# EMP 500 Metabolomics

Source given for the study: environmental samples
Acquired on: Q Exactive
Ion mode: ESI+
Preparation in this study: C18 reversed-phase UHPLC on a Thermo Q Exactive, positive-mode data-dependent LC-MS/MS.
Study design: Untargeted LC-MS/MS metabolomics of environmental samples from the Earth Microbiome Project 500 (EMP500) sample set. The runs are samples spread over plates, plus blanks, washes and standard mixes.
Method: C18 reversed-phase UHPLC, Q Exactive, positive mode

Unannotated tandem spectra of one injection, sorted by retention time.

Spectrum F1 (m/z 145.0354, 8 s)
56.965: 3.63
84.960: 100.00
97.008: 4.30
99.044: 4.11
100.112: 5.05
102.970: 24.69
120.981: 11.11
121.966: 4.43
122.019: 65.19

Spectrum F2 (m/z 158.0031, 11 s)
55.935: 11.31
78.997: 7.05
97.008: 39.65
106.992: 40.41
125.003: 100.00
128.951: 11.33
135.945: 5.52
146.962: 7.65
153.956: 4.62

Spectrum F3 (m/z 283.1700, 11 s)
53.993: 5.18
89.060: 100.00
133.086: 53.17
155.825: 6.20
155.975: 14.45
186.075: 8.18
231.922: 7.40
253.786: 6.42
265.059: 6.47
283.174: 7.22

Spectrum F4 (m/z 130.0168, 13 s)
60.958: 9.42
70.980: 5.12
84.012: 6.30
84.960: 9.74
88.953: 100.00
88.990: 12.40
97.008: 6.67
101.025: 12.17
102.022: 38.99
102.912: 5.06
106.004: 12.60
106.963: 22.79
107.001: 34.94
119.036: 4.47
120.032: 13.84
124.974: 9.71
125.011: 8.33
130.017: 32.69

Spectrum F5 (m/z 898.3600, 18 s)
80.948: 100.00
82.945: 32.23
96.922: 6.37
138.907: 7.05
140.903: 4.96
196.866: 12.94
198.863: 12.57
254.823: 15.88
256.821: 23.14
258.819: 4.70
308.763: 5.26
310.760: 6.79
432.690: 5.25

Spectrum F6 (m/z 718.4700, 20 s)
80.948: 100.00
82.945: 35.64
96.922: 4.02
250.804: 4.16
306.765: 7.81
308.762: 20.54
310.759: 13.83
366.722: 9.39
368.718: 8.73
424.682: 3.67
426.678: 5.23

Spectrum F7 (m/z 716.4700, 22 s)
80.948: 100.00
82.945: 33.84
250.805: 3.70
306.765: 10.69
308.762: 16.41
310.759: 5.70
364.726: 3.48
366.722: 9.05
368.717: 3.39
424.683: 4.21
426.678: 3.13

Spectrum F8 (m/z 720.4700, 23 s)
80.948: 100.00
82.945: 35.79
96.922: 4.46
138.907: 3.13
196.865: 5.53
198.862: 3.15
254.824: 6.77
256.821: 3.37
306.765: 3.41
308.762: 9.61
310.759: 12.73
312.757: 3.49
366.721: 4.29
368.720: 5.83
370.717: 3.88
426.677: 3.66
428.680: 3.54

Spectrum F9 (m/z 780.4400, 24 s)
80.948: 100.00
82.945: 33.45
96.922: 5.02
138.906: 7.15
140.904: 3.30
196.865: 10.97
198.862: 9.66
200.859: 3.20
254.824: 10.69
256.821: 13.68
258.816: 5.61
308.763: 3.12
310.758: 4.46
430.697: 3.54

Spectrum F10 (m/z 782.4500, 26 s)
80.948: 100.00
82.945: 33.15
96.922: 5.38
138.906: 5.77
196.865: 6.41
198.862: 9.14
254.824: 6.53
256.821: 17.47
258.818: 7.15

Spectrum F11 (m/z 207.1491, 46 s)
80.948: 100.00
84.960: 24.79
90.977: 5.08
102.970: 4.72
132.987: 4.37
143.997: 7.33
148.112: 31.35
207.149: 30.44

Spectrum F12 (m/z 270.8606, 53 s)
80.948: 100.00
82.945: 91.65
84.960: 30.25
96.922: 9.02
98.060: 3.64
102.970: 3.77
103.039: 4.12
132.904: 4.29
183.148: 4.57
206.921: 4.95
211.144: 22.77
213.011: 31.62
224.933: 30.54
242.943: 9.51
246.854: 3.03
253.165: 3.20

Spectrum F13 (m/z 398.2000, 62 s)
80.948: 91.85
82.945: 23.82
208.059: 18.46
267.155: 28.37
285.121: 31.32
285.166: 30.57
286.123: 3.89
303.099: 3.81
303.132: 100.00
304.135: 9.31

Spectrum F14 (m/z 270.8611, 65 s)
80.948: 100.00
82.945: 93.16
84.960: 30.42
89.060: 3.11
96.922: 9.74
102.970: 4.37
206.922: 4.67
224.933: 36.38
242.942: 4.72

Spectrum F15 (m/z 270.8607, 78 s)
80.948: 100.00
82.945: 93.55
84.960: 27.56
96.922: 11.36
126.091: 10.97
143.094: 12.32
206.922: 4.37
224.933: 40.97
230.882: 4.31

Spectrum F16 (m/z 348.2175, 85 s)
80.948: 67.04
82.945: 24.33
90.977: 2.24
96.922: 2.37
269.102: 2.07
348.217: 100.00

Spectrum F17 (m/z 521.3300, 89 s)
80.948: 55.03
82.945: 14.77
90.976: 3.14
102.092: 68.02
123.117: 3.89
179.812: 3.63
184.170: 27.00
304.927: 3.62
377.857: 3.51
404.064: 3.68
429.340: 4.01
485.358: 100.00
486.363: 5.21

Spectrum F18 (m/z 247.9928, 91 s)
80.948: 46.14
84.960: 2.50
120.081: 1.80
121.089: 28.08
136.076: 10.38
224.933: 1.92
242.907: 2.66
247.993: 100.00

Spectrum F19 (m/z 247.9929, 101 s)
80.948: 54.20
84.960: 4.00
121.089: 25.83
124.087: 2.09
136.076: 9.68
224.932: 3.26
242.907: 2.82
247.993: 100.00

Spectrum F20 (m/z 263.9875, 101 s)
80.948: 5.76
82.945: 0.64
84.960: 1.76
94.065: 0.83
108.081: 2.64
109.089: 3.77
136.076: 1.43
137.084: 17.44
138.087: 0.75
152.071: 10.66
153.074: 0.60
194.904: 0.61
222.899: 1.62
223.094: 0.57
240.910: 3.79
246.149: 0.60
263.988: 100.00

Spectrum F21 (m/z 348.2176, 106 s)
80.948: 57.13
82.945: 18.16
90.977: 3.34
91.054: 2.80
238.161: 2.10
330.204: 2.09
348.217: 100.00

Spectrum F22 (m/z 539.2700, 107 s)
80.948: 55.86
82.945: 26.73
374.861: 6.19
468.393: 5.14
539.269: 100.00

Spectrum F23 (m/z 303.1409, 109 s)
51.021: 1.48
59.040: 1.73
80.948: 25.32
82.945: 15.01
84.960: 8.54
91.055: 2.44
96.949: 2.28
99.867: 2.23
102.091: 3.46
177.114: 2.24
200.182: 2.41
256.832: 2.47
274.845: 2.49
303.141: 100.00

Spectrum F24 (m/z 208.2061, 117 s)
80.948: 11.96
82.945: 9.20
84.960: 81.93
102.970: 18.05
120.981: 7.04
121.101: 2.80
123.081: 5.45
125.986: 12.79
139.112: 5.33
143.997: 31.84
149.060: 3.48
149.096: 45.58
150.066: 2.93
151.075: 3.35
167.106: 3.04
208.206: 100.00

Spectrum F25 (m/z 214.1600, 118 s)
84.960: 5.73
88.076: 0.77
90.903: 1.93
97.065: 0.74
131.906: 1.17
131.930: 6.07
132.890: 17.18
132.903: 15.71
137.096: 0.73
149.941: 15.58
150.900: 11.32
150.913: 1.94
158.927: 1.00
168.911: 4.15
171.084: 0.92
176.938: 3.98
204.933: 1.05
214.159: 100.00

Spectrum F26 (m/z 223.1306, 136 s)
91.054: 3.36
155.975: 3.40
163.112: 15.01
165.089: 40.62
183.082: 100.00
223.131: 69.14

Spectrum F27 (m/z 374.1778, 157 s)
91.054: 11.98
175.115: 19.26
187.115: 19.27
199.115: 51.46
200.118: 12.05
333.063: 100.00
334.066: 10.82
374.180: 9.80

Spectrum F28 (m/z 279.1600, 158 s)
58.066: 2.71
80.948: 18.93
81.070: 1.88
84.960: 6.37
123.080: 2.81
123.117: 2.60
149.024: 10.68
171.125: 5.50
214.868: 3.24
221.115: 62.45
222.118: 2.63
232.878: 8.53
250.889: 12.23
279.156: 100.00

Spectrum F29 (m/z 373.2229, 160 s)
91.054: 4.18
175.115: 25.66
187.115: 100.00
188.118: 6.71
199.115: 36.18

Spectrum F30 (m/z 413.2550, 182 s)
80.948: 3.27
95.085: 3.72
189.131: 13.40
201.131: 70.02
213.131: 100.00
214.134: 3.10
225.131: 52.34
226.134: 3.29

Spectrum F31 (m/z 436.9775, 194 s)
65.039: 3.69
68.050: 4.90
92.050: 38.35
108.044: 66.75
110.060: 5.85
156.011: 100.00
157.015: 3.38
245.103: 5.98
246.111: 17.44
266.950: 3.84
279.957: 6.26
280.965: 5.88
281.973: 49.98
436.978: 45.87

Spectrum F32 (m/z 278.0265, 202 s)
74.097: 3.28
171.126: 3.79
213.984: 9.50
219.057: 6.37
231.995: 100.00
232.998: 4.33
237.128: 62.94
250.006: 72.85
255.011: 9.02
273.022: 4.21

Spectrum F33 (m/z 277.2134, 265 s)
57.070: 9.77
82.945: 2.57
123.832: 2.65
165.054: 2.44
202.108: 2.19
221.117: 2.62
230.880: 4.15
235.170: 20.02
277.212: 100.00

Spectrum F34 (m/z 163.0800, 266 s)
100.024: 26.59
105.034: 100.00
106.037: 7.11
113.964: 11.78
118.035: 9.06
121.017: 10.02
131.974: 3.74
139.027: 10.66
139.983: 8.99
163.076: 29.22

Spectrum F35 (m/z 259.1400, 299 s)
80.948: 13.84
82.945: 13.68
106.126: 1.45
244.112: 12.13
245.120: 7.04
259.136: 100.00

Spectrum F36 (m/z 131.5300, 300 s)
77.999: 7.74
87.004: 100.00
88.004: 72.61
89.002: 14.73
96.009: 12.83
97.010: 44.58
98.007: 8.80
113.964: 30.66
115.964: 15.00
116.972: 3.79
117.960: 3.45

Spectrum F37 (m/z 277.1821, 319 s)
57.070: 3.34
80.948: 13.85
82.945: 10.59
90.976: 4.03
166.086: 12.98
208.113: 3.08
221.118: 3.77
234.128: 3.72
235.169: 4.10
248.143: 27.20
249.148: 3.36
253.040: 3.14
262.159: 100.00
263.163: 5.14
277.183: 99.90

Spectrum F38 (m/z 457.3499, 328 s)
57.070: 6.27
60.969: 2.46
73.033: 2.45
80.948: 19.75
82.945: 5.43
118.865: 2.72
339.232: 13.50
457.353: 100.00

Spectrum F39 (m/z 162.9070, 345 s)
73.048: 3.17
80.948: 5.04
90.977: 6.02
95.060: 3.35
105.070: 3.97
119.106: 3.25
121.016: 94.45
121.076: 8.14
122.071: 28.32
122.084: 6.76
123.080: 14.03
135.092: 5.61
136.088: 4.29
139.027: 100.00
140.083: 5.98
145.076: 3.81
146.072: 4.55
162.907: 5.28

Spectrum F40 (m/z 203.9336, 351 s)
73.095: 3.44
82.945: 6.21
90.977: 7.53
113.964: 18.62
131.974: 5.29
138.055: 4.75
139.027: 17.90
162.043: 85.60
162.102: 9.40
162.907: 100.00
163.048: 4.69
163.086: 6.63
163.907: 5.14
175.099: 4.63

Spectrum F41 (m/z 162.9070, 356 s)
80.948: 5.25
90.977: 6.64
94.065: 3.81
98.000: 3.65
121.016: 87.52
122.020: 3.65
122.071: 21.29
122.085: 3.64
123.079: 3.88
135.092: 4.66
139.027: 100.00
140.082: 4.31
162.907: 3.51

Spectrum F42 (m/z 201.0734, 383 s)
60.045: 4.14
80.948: 88.04
82.945: 100.00
90.977: 12.82
128.143: 82.42
159.976: 5.43
165.202: 5.98
201.074: 85.99

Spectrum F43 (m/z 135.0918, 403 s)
66.013: 5.02
71.029: 89.26
72.028: 4.71
80.034: 19.90
83.038: 10.96
91.001: 63.48
94.066: 4.85
97.987: 4.79
99.006: 6.00
100.006: 63.67
121.957: 10.78
135.092: 100.00

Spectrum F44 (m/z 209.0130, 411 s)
80.948: 94.53
82.945: 96.92
84.960: 41.48
90.977: 9.63
102.970: 6.95
117.960: 18.40
125.986: 6.02
135.970: 7.31
143.997: 15.23
149.071: 3.87
150.066: 100.00
150.103: 4.59
151.048: 3.13
168.077: 12.21
185.998: 3.80

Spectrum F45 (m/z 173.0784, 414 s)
100.024: 10.14
100.112: 3.39
118.035: 3.00
130.061: 100.00
131.064: 9.79
131.081: 7.73
132.903: 11.41
149.940: 4.05
173.079: 97.46

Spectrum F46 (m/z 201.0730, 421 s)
80.948: 79.69
82.945: 100.00
90.977: 12.99
94.039: 3.50
109.055: 3.94
128.144: 25.46
164.838: 3.87
201.074: 69.68

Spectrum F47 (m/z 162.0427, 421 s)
80.948: 4.28
90.977: 15.30
98.000: 2.97
121.016: 85.30
121.076: 4.45
122.071: 6.31
122.084: 4.46
134.071: 3.31
139.027: 88.13
162.043: 100.00

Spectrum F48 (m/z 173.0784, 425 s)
100.024: 13.40
100.112: 3.77
130.061: 100.00
131.065: 7.54
131.081: 12.49
132.903: 14.15
173.079: 87.70

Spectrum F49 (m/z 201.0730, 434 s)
68.889: 3.25
80.948: 88.04
82.945: 100.00
90.977: 13.93
119.061: 3.84
128.143: 22.35
201.073: 58.64

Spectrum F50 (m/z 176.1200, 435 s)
94.900: 10.14
114.091: 10.41
118.967: 2.51
134.071: 3.03
135.031: 2.96
135.091: 7.42
135.926: 35.08
136.100: 4.61
148.087: 2.90
151.940: 3.16
153.937: 79.69
158.071: 3.53
159.092: 2.42
171.947: 4.56
176.118: 100.00

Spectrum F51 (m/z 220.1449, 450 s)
80.948: 34.99
82.945: 53.22
90.977: 100.00
101.878: 4.40
135.003: 5.00
136.985: 5.24
137.923: 7.55
155.934: 32.79
159.172: 4.12
161.107: 4.87
162.998: 46.48
178.134: 7.16
220.145: 43.92

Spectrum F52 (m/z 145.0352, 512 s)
56.965: 3.67
62.929: 5.76
84.960: 100.00
102.970: 24.85
118.967: 3.68
120.981: 10.97
121.966: 31.32
122.019: 39.09

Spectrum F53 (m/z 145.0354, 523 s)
56.965: 3.87
84.960: 100.00
102.970: 24.19
118.968: 3.09
120.981: 10.93
121.966: 13.59
122.019: 46.90

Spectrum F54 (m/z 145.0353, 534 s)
84.960: 100.00
99.044: 3.33
102.970: 24.96
120.981: 11.36
121.966: 5.22
122.019: 29.66

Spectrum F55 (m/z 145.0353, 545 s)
56.965: 3.73
84.960: 100.00
97.008: 3.29
99.044: 3.16
102.970: 24.74
120.981: 10.85
121.966: 4.94
122.019: 42.31

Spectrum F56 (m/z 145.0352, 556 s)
56.965: 3.63
84.960: 100.00
97.008: 3.55
102.970: 22.88
120.981: 11.79
121.966: 5.55
122.019: 50.05

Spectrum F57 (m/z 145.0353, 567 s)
56.965: 3.25
84.960: 100.00
97.008: 3.54
102.970: 23.23
120.981: 12.34
121.966: 4.98
122.019: 46.09
